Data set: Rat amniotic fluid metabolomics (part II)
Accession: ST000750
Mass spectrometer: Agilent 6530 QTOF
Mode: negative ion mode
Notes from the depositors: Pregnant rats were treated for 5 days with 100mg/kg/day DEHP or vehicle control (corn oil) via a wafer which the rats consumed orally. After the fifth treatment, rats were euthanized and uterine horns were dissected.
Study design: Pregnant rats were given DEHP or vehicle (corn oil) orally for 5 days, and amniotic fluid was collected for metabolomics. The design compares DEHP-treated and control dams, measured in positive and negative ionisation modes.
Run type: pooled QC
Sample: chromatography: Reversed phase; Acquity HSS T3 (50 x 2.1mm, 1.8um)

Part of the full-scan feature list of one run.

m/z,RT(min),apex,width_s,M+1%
180.972,27.70,9.6e2,39,-
184.908,27.71,9.4e2,12,-
246.887,27.72,9.9e2,8,-
482.875,27.74,1.1e3,17,-
372.898,27.74,1.1e3,6,-
158.892,27.76,1.3e3,16,-
291.791,27.76,1.1e3,8,-
369.240,27.77,1.2e3,40,-
184.903,27.77,1.1e3,7,-
149.918,27.78,1.6e3,28,-
174.876,27.78,1.1e3,22,-
189.911,27.79,1.4e3,6,-
138.895,27.79,1.3e3,16,-
182.900,27.79,1.0e3,44,-
115.953,27.80,1.6e3,21,-
256.236,27.80,9.6e2,46,-
945.641,27.80,9.5e2,11,85
849.666,27.81,2.1e3,11,-
197.809,27.81,1.7e3,19,-
195.812,27.81,1.5e3,22,-
159.946,27.81,1.5e3,25,-
989.650,27.81,1.2e3,11,59
851.667,27.81,1.0e3,10,54
269.841,27.81,9.7e2,19,-
927.679,27.81,2.4e3,9,56
173.928,27.82,3.3e3,90,-
207.924,27.82,1.2e3,13,-
850.668,27.83,1.2e3,13,-
195.850,27.83,1.2e3,32,-
917.657,27.83,1.1e3,8,51
995.667,27.85,1.0e3,10,61
102.938,27.87,4.5e3,48,-
369.237,27.87,1.1e3,7,-
172.870,27.87,9.9e2,41,-
779.569,27.88,1.5e3,7,44
291.789,27.88,9.8e2,8,-
165.895,27.89,1.9e3,83,-
219.838,27.89,9.7e2,6,-
682.589,27.90,1.1e3,8,51
169.837,27.90,9.8e2,4,-
778.566,27.91,2.2e3,8,-
190.903,27.91,1.0e3,7,-
328.891,27.91,9.5e2,21,-
203.885,27.91,1.7e3,124,-
259.871,27.91,1.6e3,78,-
246.889,27.91,1.1e3,10,-
201.885,27.92,2.5e3,35,-
245.891,27.93,1.0e3,6,-
207.920,27.94,9.5e2,26,-
189.914,27.96,1.0e3,8,-
289.828,27.96,1.0e3,5,-
465.304,27.97,1.2e3,31,-
199.851,27.99,2.2e3,77,-
260.900,28.01,1.5e3,6,-
138.897,28.02,1.2e3,16,-
298.859,28.04,1.2e3,10,-
184.908,28.04,1.0e3,13,-
138.893,28.05,1.2e3,6,-
190.903,28.05,1.2e3,3,-
269.840,28.06,1.0e3,15,-
232.913,28.06,1.5e3,57,-
285.877,28.07,1.6e3,28,-
796.578,28.11,1.6e3,8,58
289.832,28.11,1.2e3,23,-
189.912,28.14,9.9e2,8,-
115.951,28.14,9.5e2,7,-
287.836,28.16,1.6e3,42,-
781.588,28.18,1.1e3,7,-
248.965,28.19,1.6e3,8,-
149.920,28.19,9.9e2,4,-
352.918,28.20,1.1e3,88,-
780.583,28.21,1.6e3,8,-
766.566,28.21,1.3e3,8,55
173.957,28.21,1.0e3,3,-
251.842,28.23,9.4e2,5,-
268.859,28.25,1.0e3,21,-
417.241,28.27,2.1e3,39,-
102.933,28.30,3.6e3,4,-
189.914,28.30,1.1e3,5,-
298.862,28.30,1.1e3,25,-
256.236,28.30,9.9e2,16,-
102.953,28.31,2.7e3,4,-
149.994,28.31,2.6e3,4,-
805.986,28.32,4.6e3,3,20
889.963,28.32,1.1e3,3,-
346.899,28.34,9.8e2,24,-
237.935,28.35,2.7e3,3,-
155.012,28.35,1.9e3,2,-
233.985,28.35,1.8e3,4,-
247.964,28.35,1.7e3,2,-
233.028,28.35,1.1e3,3,-
239.934,28.35,1.1e3,3,-
250.987,28.35,1.0e3,4,-
102.936,28.36,4.2e3,4,-
293.783,28.38,9.6e2,16,-
102.940,28.39,3.9e3,6,-
138.894,28.41,1.3e3,20,-
192.928,28.41,9.8e2,57,-
289.834,28.44,1.0e3,16,-
508.873,28.52,1.1e3,41,-
149.918,28.53,1.1e3,49,-
328.889,28.53,1.0e3,20,-
287.832,28.54,1.1e3,3,-
102.953,28.55,2.6e3,5,-
248.965,28.56,1.7e3,52,-
172.871,28.56,1.0e3,4,-
102.934,28.57,3.8e3,5,-
190.903,28.59,9.7e2,23,-
222.845,28.61,1.0e3,4,-
246.890,28.62,1.1e3,8,-
115.954,28.62,1.0e3,25,-
138.895,28.63,9.4e2,4,-
260.901,28.65,1.3e3,12,-
237.934,28.67,2.7e3,2,-
233.985,28.67,1.8e3,2,-
155.012,28.67,1.6e3,3,-
958.976,28.67,1.3e3,5,-
285.878,28.70,1.3e3,53,-
245.892,28.70,9.4e2,28,-
138.892,28.71,1.1e3,13,-
173.928,28.72,2.3e3,6,-
287.836,28.73,1.3e3,25,-
158.892,28.74,1.0e3,23,-
138.898,28.75,1.1e3,7,-
222.842,28.76,1.0e3,14,-
174.877,28.76,9.4e2,32,-
346.900,28.77,9.5e2,60,-
173.927,28.79,2.3e3,19,-
482.875,28.79,1.2e3,38,-
102.934,28.83,3.6e3,7,-
102.954,28.86,2.7e3,7,-
278.903,28.87,9.4e2,4,-
207.922,28.92,1.0e3,32,-
260.903,28.93,1.2e3,9,-
102.934,28.96,3.8e3,13,-
159.946,28.98,9.9e2,32,-
287.836,28.99,1.4e3,43,-
190.904,28.99,1.0e3,12,-
271.837,29.02,1.0e3,35,-
259.870,29.03,1.3e3,6,-
368.893,29.06,9.4e2,7,-
260.900,29.09,1.3e3,12,-
231.870,29.10,1.4e3,26,-
189.915,29.11,9.8e2,8,-
300.900,29.12,1.1e3,44,-
158.893,29.12,1.1e3,35,-
115.954,29.12,9.6e2,6,-
138.894,29.19,1.0e3,5,-
174.881,29.22,1.0e3,5,-
173.927,29.25,2.3e3,26,-
694.637,29.27,3.4e3,10,52
269.842,29.27,1.1e3,6,-
199.850,29.31,1.5e3,31,-
102.954,29.32,3.0e3,6,-
278.909,29.32,1.1e3,11,-
231.869,29.34,1.2e3,8,-
138.896,29.34,1.1e3,22,-
482.876,29.36,1.1e3,27,-
256.236,29.36,1.0e3,36,-
269.840,29.36,9.7e2,22,-
201.885,29.38,2.5e3,85,-
285.879,29.38,1.1e3,12,-
184.909,29.42,9.5e2,12,-
231.869,29.43,1.0e3,6,-
102.934,29.46,3.7e3,19,-
102.953,29.47,2.9e3,11,-
149.921,29.47,9.7e2,6,-
232.914,29.48,1.5e3,95,-
285.877,29.50,1.3e3,22,-
260.903,29.51,1.2e3,11,-
102.939,29.52,3.5e3,6,-
493.336,29.52,1.4e3,33,-
192.926,29.55,9.8e2,18,-
158.893,29.57,1.2e3,13,-
231.871,29.60,1.1e3,19,-
248.966,29.61,1.6e3,15,-
246.889,29.61,9.3e2,20,-
190.904,29.63,1.1e3,17,-
102.941,29.65,3.6e3,4,-
260.898,29.66,1.1e3,7,-
174.873,29.66,9.5e2,14,-
189.913,29.68,1.1e3,8,-
138.897,29.68,1.0e3,5,-
102.934,29.70,3.5e3,3,-
102.953,29.72,2.6e3,3,-
199.850,29.73,1.3e3,21,-
159.947,29.79,1.1e3,18,-
231.871,29.81,1.1e3,9,-
207.920,29.82,9.4e2,9,-
102.953,29.82,2.7e3,5,-
246.888,29.83,1.0e3,6,-
